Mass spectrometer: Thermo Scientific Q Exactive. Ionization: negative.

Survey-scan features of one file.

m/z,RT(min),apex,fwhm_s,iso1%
116.972,8.10,4.6e5,40,-
411.107,8.10,4.3e5,11,19
128.999,8.10,3.7e5,24,-
193.013,8.11,3.3e5,13,-
85.029,8.11,2.6e5,23,-
80.965,8.11,2.4e5,18,-
274.002,8.12,2.6e5,8,-
130.996,8.12,2.3e5,22,-
106.041,8.12,1.6e5,1,-
321.112,8.12,1.1e5,6,-
223.028,8.13,2.8e5,26,-
173.004,8.13,4.6e5,29,-
276.977,8.13,2.3e5,10,-
195.010,8.13,1.2e5,12,-
175.001,8.14,1.7e5,30,-
224.067,8.14,3.9e5,19,-
225.026,8.14,2.7e5,24,-
287.964,8.14,1.6e5,7,-
140.035,8.14,1.4e5,16,-
246.056,8.14,1.2e5,28,-
305.056,8.15,3.0e5,13,-
226.012,8.15,2.7e5,25,-
150.056,8.15,2.1e5,17,-
297.031,8.15,2.1e5,11,-
192.030,8.15,2.1e5,17,-
135.894,8.15,1.7e5,22,-
205.050,8.15,1.3e5,13,-
243.098,8.15,1.2e5,10,-
195.088,8.15,1.2e5,11,-
74.024,8.15,1.1e5,8,-
146.024,8.15,1.1e5,220,-
213.051,8.15,1.0e5,18,-
159.905,8.15,2.4e5,10,-
341.032,8.15,2.0e5,11,-
142.998,8.16,8.6e5,23,-
164.836,8.16,5.9e5,14,-
173.009,8.16,2.4e5,23,-
153.868,8.16,1.6e5,23,-
258.055,8.16,9.1e5,21,-
208.985,8.16,8.3e5,20,8
194.045,8.16,3.1e5,19,-
373.034,8.16,2.3e5,10,-
71.013,8.16,1.9e5,42,-
329.152,8.16,1.9e5,13,-
191.019,8.16,1.9e5,16,-
170.024,8.16,1.1e5,7,-
148.040,8.17,2.0e5,17,-
136.891,8.17,4.4e5,22,-
186.924,8.17,2.8e5,10,-
110.975,8.17,1.2e5,17,-
294.032,8.19,3.8e5,19,-
210.048,8.19,1.2e5,5,-
115.076,8.20,3.5e5,48,-
296.029,8.22,1.6e5,18,-
97.965,8.22,1.2e5,39,-
87.045,8.22,2.9e5,73,-
256.039,8.22,2.1e5,10,-
101.061,8.24,4.1e5,43,-
321.051,8.24,1.5e5,25,-
209.849,8.26,1.3e5,7,-
118.041,8.26,1.0e5,46,-
288.018,8.26,1.8e5,13,-
249.098,8.27,4.3e5,9,-
632.300,8.28,3.0e5,11,39
243.134,8.28,1.9e5,8,-
209.853,8.28,1.2e5,7,-
199.805,8.29,8.2e5,29,-
201.802,8.29,2.0e5,25,-
273.066,8.30,4.3e5,30,-
309.043,8.31,2.6e5,23,-
236.004,8.31,1.4e5,33,-
156.018,8.32,1.5e5,35,-
111.020,8.33,2.6e5,31,8
155.009,8.33,2.6e5,12,-
279.232,8.33,1.9e5,1,-
281.248,8.33,1.5e5,1,-
250.047,8.36,1.5e5,33,-
124.984,8.37,2.3e5,34,-
130.051,8.39,4.1e5,9,7
83.025,8.39,4.8e5,44,-
276.066,8.41,1.9e5,11,-
186.103,8.43,3.2e5,229,13
74.024,8.44,1.1e5,7,-
103.006,8.46,1.3e5,3,-
162.042,8.47,6.5e5,25,-
176.002,8.48,2.4e5,12,-
127.001,8.50,1.8e5,30,-
307.112,8.50,1.1e5,12,19
92.034,8.53,6.8e5,17,-
185.043,8.53,1.5e5,11,-
90.027,8.57,4.6e5,16,-
89.051,8.59,1.6e5,3,-
103.073,8.59,1.4e5,3,-
88.997,8.61,1.5e5,4,-
188.956,8.61,1.4e5,5,-
88.998,8.63,1.1e5,4,-
174.016,8.65,2.6e5,9,9
99.009,8.65,4.2e5,12,-
119.947,8.66,4.9e5,42,-
151.026,8.69,5.4e5,8,7
267.073,8.69,2.3e5,33,-
189.125,8.71,1.1e5,7,-
217.997,8.71,1.0e5,3,-
138.019,8.72,4.6e5,72,-
130.051,8.72,3.4e5,8,-
140.964,8.72,1.1e5,7,-
88.040,8.74,2.9e5,4,-
85.999,8.76,4.9e5,47,-
115.040,8.77,4.0e5,3,-
144.103,8.77,2.1e5,23,-
217.119,8.79,1.2e5,11,-
130.087,8.79,4.4e5,47,-
141.069,8.79,1.1e5,5,-
164.138,8.80,5.8e5,2,-
164.003,8.81,6.9e5,5,-
322.077,8.81,5.9e5,11,11
101.060,8.81,4.0e5,4,-
321.080,8.81,1.5e5,12,-
400.054,8.81,1.2e5,10,-
303.081,8.82,6.8e5,11,15
276.061,8.82,5.5e5,9,15
283.103,8.82,2.2e5,11,-
364.123,8.82,1.6e5,11,-
459.195,8.82,1.1e5,6,13
88.040,8.82,7.3e5,8,-
115.076,8.82,3.1e5,2,-
116.071,8.82,2.2e5,50,-
148.048,8.82,1.9e5,2,-
244.099,8.82,1.3e5,11,-
119.947,8.83,4.2e5,5,-
444.203,8.83,1.3e5,6,-
85.999,8.84,4.7e5,3,-
142.020,8.84,4.2e5,42,-
83.025,8.84,3.5e5,6,-
303.029,8.84,5.8e5,11,-
115.040,8.84,4.2e5,3,-
445.199,8.84,4.2e5,7,21
439.219,8.84,2.5e5,7,19
219.077,8.84,2.2e5,19,-
300.106,8.85,2.5e5,8,19
334.020,8.86,1.2e5,9,-
217.999,8.87,8.9e5,5,8
202.989,8.87,1.2e5,3,-
115.076,8.87,3.2e5,3,-
72.009,8.87,1.1e5,2,-
101.060,8.88,3.5e5,6,-
164.139,8.89,8.0e5,4,10
203.175,8.89,1.4e5,2,-
141.070,8.89,1.1e5,3,-
218.001,8.91,5.5e5,5,-
181.073,8.91,1.4e5,11,-
218.205,8.91,3.5e5,5,10
247.078,8.92,1.2e5,25,-
146.045,8.92,1.2e5,7,-
115.076,8.93,3.1e5,3,-
164.004,8.95,9.0e5,5,10
202.990,8.95,1.5e5,5,-
130.134,8.95,3.8e5,3,-
130.039,8.95,3.4e5,4,-
83.025,8.95,3.4e5,4,-
148.048,8.95,2.8e5,8,-
101.061,8.96,3.5e5,6,7
285.085,8.96,1.9e5,25,-
203.175,8.96,1.4e5,8,-
115.076,8.97,3.2e5,4,5
141.071,8.97,1.1e5,3,-
194.045,8.97,2.2e5,9,-
94.925,8.98,2.8e5,31,-
105.989,8.98,6.6e5,69,-
199.037,8.98,5.0e5,8,-
164.135,8.98,2.5e5,2,-
218.001,8.98,1.9e5,4,-
368.161,8.98,1.5e5,16,25
142.066,8.98,1.3e5,26,-
119.947,8.99,4.9e5,7,-
116.050,8.99,4.3e5,26,-
140.963,8.99,1.1e5,6,-
130.040,8.99,6.3e5,2,-
208.934,9.00,4.1e5,26,-
165.069,9.00,3.4e5,25,-
210.931,9.00,1.6e5,26,-
118.066,9.00,1.4e5,18,-
72.009,9.00,1.1e5,4,-
222.030,9.01,3.5e5,26,-
235.953,9.01,2.8e5,25,-
261.041,9.01,2.3e5,18,-
246.074,9.01,9.0e5,31,-
148.048,9.01,3.3e5,6,-
119.050,9.02,1.8e5,20,-
329.151,9.02,1.7e5,18,-
92.928,9.03,4.2e5,33,-
115.076,9.03,2.7e5,2,-
351.132,9.03,1.7e5,16,-
239.059,9.03,1.5e5,28,-
130.135,9.03,7.7e5,5,7
119.947,9.03,5.5e5,3,-
200.048,9.03,2.1e5,27,-
203.173,9.03,1.3e5,3,-
259.129,9.03,1.1e5,9,-
166.075,9.04,3.0e5,27,-
